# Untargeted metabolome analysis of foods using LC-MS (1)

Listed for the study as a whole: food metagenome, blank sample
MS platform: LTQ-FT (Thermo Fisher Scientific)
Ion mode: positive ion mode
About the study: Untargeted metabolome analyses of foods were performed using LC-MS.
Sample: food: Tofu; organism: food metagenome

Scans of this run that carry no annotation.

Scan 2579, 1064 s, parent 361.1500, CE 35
(280.0130 100%) (326.0370 20%) (344.0767 13%) (271.1765 10%) (325.3804 8%) (343.3568 6%) (351.8927 3%) (289.8522 2%)

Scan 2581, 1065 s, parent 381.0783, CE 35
(201.0298 100%) (218.9903 78%) (363.2612 33%) (344.8748 16%) (337.1484 11%) (362.2089 10%) (175.1859 9%) (360.9445 7%) (320.7594 7%) (319.3085 5%) (334.8402 4%) (316.8815 3%)

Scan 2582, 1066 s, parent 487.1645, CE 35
(324.9334 100%) (162.9614 22%) (306.9304 8%) (423.6730 5%) (288.9099 4%) (470.4840 3%) (162.0039 2%) (449.2061 2%)

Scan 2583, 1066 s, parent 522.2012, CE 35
(342.8338 100%) (486.8498 45%) (324.9505 35%) (505.0063 32%) (504.2725 23%) (491.8978 5%) (489.8264 5%) (324.2609 4%) (392.7601 4%) (389.9941 3%) (451.0016 3%) (429.4565 2%)

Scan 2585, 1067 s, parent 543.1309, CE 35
(381.1325 100%) (306.9865 17%) (396.8961 15%) (351.1756 6%) (293.1834 5%) (234.8412 4%) (337.1888 4%) (498.1149 4%) (277.0998 3%) (377.8891 2%) (363.2495 2%) (318.9712 2%) (390.8031 2%)

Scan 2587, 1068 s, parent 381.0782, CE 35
(218.9431 100%) (201.0465 74%) (300.1288 68%) (349.2552 37%) (234.8930 15%) (213.2447 9%) (205.2405 8%) (322.9951 8%) (203.8773 7%) (334.9374 7%)

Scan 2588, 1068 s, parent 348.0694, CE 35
(135.9963 100%) (118.9696 9%)

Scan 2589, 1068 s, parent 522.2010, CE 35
(342.7377 100%) (324.8129 44%) (408.9281 43%) (504.5793 29%) (503.8738 25%) (438.4990 21%) (486.8879 21%) (449.7917 9%) (217.0718 8%) (378.8981 7%) (163.0697 6%) (241.1639 4%)

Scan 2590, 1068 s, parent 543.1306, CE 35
(381.2318 100%) (396.9879 41%) (306.9498 16%) (363.1730 11%) (276.8438 10%) (437.0801 10%) (461.9406 10%) (525.2005 8%) (417.2054 6%) (484.0167 4%) (497.1144 3%) (337.0253 3%) (501.7336 3%) (368.2717 2%)

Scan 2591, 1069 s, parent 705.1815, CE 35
(545.2604 100%) (544.2478 70%) (543.2780 28%) (527.0402 10%) (558.7614 5%) (535.7590 4%) (484.3554 3%)

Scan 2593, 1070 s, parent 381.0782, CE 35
(219.2292 100%) (200.9232 30%) (345.2830 22%) (321.0496 21%) (257.0539 12%) (335.3123 11%) (245.0497 9%)

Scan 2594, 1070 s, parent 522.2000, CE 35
(343.0269 100%) (324.9077 42%) (342.3943 39%) (189.9673 28%) (505.0519 24%) (504.4339 23%) (450.2701 18%) (430.2433 7%) (324.2094 7%)

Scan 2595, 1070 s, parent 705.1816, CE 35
(545.2437 100%) (544.2928 31%) (543.1911 14%)

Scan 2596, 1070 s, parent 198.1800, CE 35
(96.9207 100%) (113.9925 85%) (179.9452 64%) (163.1360 58%) (111.0097 49%) (82.9451 46%) (156.0292 45%) (154.1041 44%) (92.9817 44%) (156.8329 38%) (138.1274 33%) (171.1016 32%) (69.0518 32%) (134.8503 31%)

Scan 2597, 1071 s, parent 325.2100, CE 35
(269.2421 100%) (268.2123 28%) (289.1028 7%) (307.0683 6%) (162.9250 5%) (213.0295 3%)

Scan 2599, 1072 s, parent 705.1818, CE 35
(543.2576 100%)

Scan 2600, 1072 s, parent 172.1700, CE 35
(130.9180 100%) (154.0470 49%) (125.8729 19%) (131.8268 3%) (150.9958 2%)

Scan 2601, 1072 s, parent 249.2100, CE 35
(173.0187 100%) (231.0123 18%) (114.8418 11%) (175.0749 7%) (116.8549 7%) (192.9965 4%)

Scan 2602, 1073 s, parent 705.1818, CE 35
(545.2683 100%) (544.1636 50%) (543.1725 35%) (535.6751 5%) (281.1857 4%) (350.2756 2%)

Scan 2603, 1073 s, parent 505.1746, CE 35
(279.3328 100%) (442.4906 72%) (488.1704 39%) (342.2596 27%)

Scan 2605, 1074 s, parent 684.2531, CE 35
(504.8931 100%) (486.7238 49%) (324.8622 15%) (586.2690 6%) (342.8803 5%) (503.6996 5%) (341.1250 5%) (522.4597 4%) (666.2195 3%) (429.0561 3%) (488.9590 3%) (579.2674 3%) (645.7398 2%)

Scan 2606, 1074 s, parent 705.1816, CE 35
(543.2756 100%)

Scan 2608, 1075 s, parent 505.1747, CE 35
(488.0166 100%) (326.1320 74%) (226.2336 44%) (446.9983 41%) (469.9893 29%) (416.2787 24%) (324.9940 14%) (272.2146 12%) (482.3863 10%) (343.9450 9%) (307.9630 9%) (255.0251 8%) (458.3848 5%)

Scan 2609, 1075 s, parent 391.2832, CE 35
(245.0667 100%) (149.0398 72%) (150.0353 71%) (374.1769 65%) (279.9620 50%) (166.9545 44%) (167.9283 43%) (261.2970 34%) (375.1326 25%) (346.2488 20%) (258.0701 13%) (279.0300 12%) (259.8969 10%) (147.9829 10%)

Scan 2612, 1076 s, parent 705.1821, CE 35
(543.2684 100%)

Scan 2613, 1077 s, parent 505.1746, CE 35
(488.0257 100%) (324.8120 37%) (236.0914 26%) (325.9556 24%) (450.0078 15%) (440.3865 13%) (489.0037 12%) (462.2880 11%) (492.0355 11%) (342.8669 6%) (320.0990 6%) (163.0558 5%) (387.2743 4%) (433.8569 4%)

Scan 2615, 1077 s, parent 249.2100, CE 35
(173.0718 100%) (230.9917 23%) (114.9080 20%) (116.9655 14%) (174.9917 11%) (100.9977 6%) (220.9731 5%) (203.0012 5%) (188.9986 3%) (159.1400 3%) (193.1357 3%)

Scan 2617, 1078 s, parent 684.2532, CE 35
(486.8639 100%) (504.4200 64%) (505.0917 33%) (666.4459 16%) (342.7422 8%) (667.9973 7%) (324.9441 6%) (540.0153 5%) (354.9828 4%) (340.8277 3%) (648.0843 2%)

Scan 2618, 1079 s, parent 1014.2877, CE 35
(821.1501 100%)

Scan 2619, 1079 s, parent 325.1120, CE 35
(268.1365 100%) (269.1724 29%) (212.1075 3%)

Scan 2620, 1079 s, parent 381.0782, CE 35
(363.8449 100%) (336.8179 70%) (270.0796 52%) (253.1021 47%) (345.9976 43%) (201.9647 31%) (220.1835 28%) (335.8724 27%) (219.0058 24%) (266.8964 18%) (248.9741 15%) (353.9630 11%)

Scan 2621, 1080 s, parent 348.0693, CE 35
(135.9786 100%) (137.0846 71%) (118.9787 13%) (331.0309 9%) (331.9949 3%) (307.9483 3%) (320.7969 2%)

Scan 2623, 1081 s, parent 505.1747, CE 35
(486.9073 100%) (449.6590 71%) (324.8224 66%) (408.8982 44%) (484.9785 24%) (450.8965 20%) (304.8924 18%) (306.6782 14%) (446.2623 12%) (273.7769 9%) (342.9785 9%)

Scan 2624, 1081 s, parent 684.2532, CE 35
(487.8770 100%) (506.1201 31%) (504.9891 25%) (648.9579 12%) (638.7269 10%) (306.0234 9%) (344.1863 8%) (600.8825 6%) (325.9996 5%)

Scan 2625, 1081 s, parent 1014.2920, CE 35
(894.4807 100%) (671.8685 79%) (690.1556 47%)

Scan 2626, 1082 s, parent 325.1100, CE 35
(268.1204 100%) (269.1352 38%) (212.0303 3%)

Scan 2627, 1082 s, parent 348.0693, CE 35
(136.0220 100%) (136.9890 85%) (330.8330 10%) (304.1152 7%) (313.0947 4%) (330.0193 2%)

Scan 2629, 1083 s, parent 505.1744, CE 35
(324.9254 100%) (487.1988 58%) (495.6684 52%) (467.3714 44%) (343.2093 28%) (459.3953 24%) (486.5932 22%) (469.1143 22%) (485.1048 19%) (271.0887 19%) (409.1985 17%) (174.9024 5%)

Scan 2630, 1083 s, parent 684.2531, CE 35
(633.0170 100%) (334.2000 77%) (505.9894 56%) (673.0959 26%) (487.5023 22%) (505.2957 21%) (404.7023 17%)

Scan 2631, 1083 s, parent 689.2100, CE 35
(527.2204 100%)

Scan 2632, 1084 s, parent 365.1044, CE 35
(203.0741 100%) (184.9756 62%) (321.9156 5%) (255.3122 4%) (294.6887 3%)

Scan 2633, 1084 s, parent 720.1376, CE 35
(600.2454 100%) (616.2864 56%) (633.3310 48%) (558.0878 30%) (557.2437 29%) (499.5087 23%) (559.3218 20%) (600.9786 15%) (661.1046 8%)

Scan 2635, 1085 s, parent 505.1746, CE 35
(487.0637 100%) (324.8717 97%) (343.0339 56%) (467.0349 54%) (462.0740 52%) (180.9851 18%) (469.0376 13%) (375.2425 11%) (467.6535 11%) (444.8320 10%) (279.0457 5%) (271.1157 4%) (369.3030 4%)

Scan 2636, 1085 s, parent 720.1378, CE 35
(599.9662 100%) (630.1756 90%) (631.3961 79%) (243.2395 53%) (684.3391 44%) (702.1307 31%) (371.1350 27%)

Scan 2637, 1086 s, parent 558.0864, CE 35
(439.0983 100%) (498.9968 56%) (395.9871 10%) (397.0987 6%) (539.9662 5%) (377.9122 5%) (548.1888 4%) (516.9488 3%) (478.5730 3%) (377.2418 3%) (274.8997 2%)

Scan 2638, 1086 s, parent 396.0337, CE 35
(276.0542 100%) (306.0352 55%) (336.0698 14%) (355.4297 8%) (233.8393 7%) (387.3501 6%) (336.9499 6%) (288.0867 5%) (313.7430 4%) (378.1617 3%) (330.3341 3%)

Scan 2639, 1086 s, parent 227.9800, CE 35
(186.8960 100%) (210.0569 4%)

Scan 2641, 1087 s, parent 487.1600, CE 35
(324.9196 100%) (397.0718 15%) (162.8336 12%) (271.0476 11%) (144.8904 7%) (445.8181 7%) (307.0961 7%) (440.9084 5%) (468.5580 4%) (469.3387 3%) (398.8591 3%)

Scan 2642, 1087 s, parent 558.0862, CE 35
(439.0331 100%) (499.0480 35%) (395.9930 20%) (397.0567 8%) (540.3989 6%) (468.0326 5%) (388.0783 4%) (306.2203 4%) (435.8185 3%) (511.7557 2%)

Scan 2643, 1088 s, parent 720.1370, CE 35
(631.1098 100%) (376.9688 94%) (630.3144 91%) (660.9230 85%) (659.9755 80%) (559.2696 62%) (556.8311 45%)

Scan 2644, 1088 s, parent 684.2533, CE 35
(505.7430 100%) (603.9762 80%) (214.7623 33%) (344.2025 20%) (324.8112 12%) (266.8304 11%)

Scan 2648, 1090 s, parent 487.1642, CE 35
(324.9806 100%) (162.8137 16%) (397.1033 10%) (288.8976 7%) (405.4827 7%) (458.3470 6%) (144.9209 3%) (367.1621 3%) (436.3729 2%)

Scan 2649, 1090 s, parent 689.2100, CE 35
(527.2553 100%)

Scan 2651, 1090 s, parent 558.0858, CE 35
(439.1290 100%) (499.0744 36%) (396.0320 12%) (397.2714 12%) (498.3204 5%) (276.1474 4%) (467.9714 4%) (539.9152 3%) (401.8956 2%) (306.1086 2%) (377.0743 2%)

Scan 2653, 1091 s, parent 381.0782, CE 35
(200.9942 100%) (322.1680 55%) (299.8941 52%) (218.9319 48%) (332.8699 45%) (363.0001 30%) (291.0300 5%)

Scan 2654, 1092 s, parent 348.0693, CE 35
(136.0393 100%) (118.9315 7%)

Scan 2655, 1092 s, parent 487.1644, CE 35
(324.7786 100%) (162.9673 31%) (288.8566 8%) (397.0072 6%) (144.8196 6%) (441.4295 6%) (395.7518 5%) (427.0709 3%) (265.0950 3%) (449.4722 3%) (387.7549 3%)

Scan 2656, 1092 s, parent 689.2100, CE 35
(527.3279 100%) (509.4813 3%)

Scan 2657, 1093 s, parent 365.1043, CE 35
(203.0778 100%) (184.9601 88%) (346.9747 5%) (355.2710 4%) (284.0172 3%) (330.0572 3%) (302.7980 2%)

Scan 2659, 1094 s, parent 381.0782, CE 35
(201.0166 100%) (363.2038 77%) (218.9987 43%) (372.3665 38%) (335.0869 23%) (364.1296 22%) (204.1378 11%) (312.8690 10%) (339.9359 7%) (247.2649 5%)
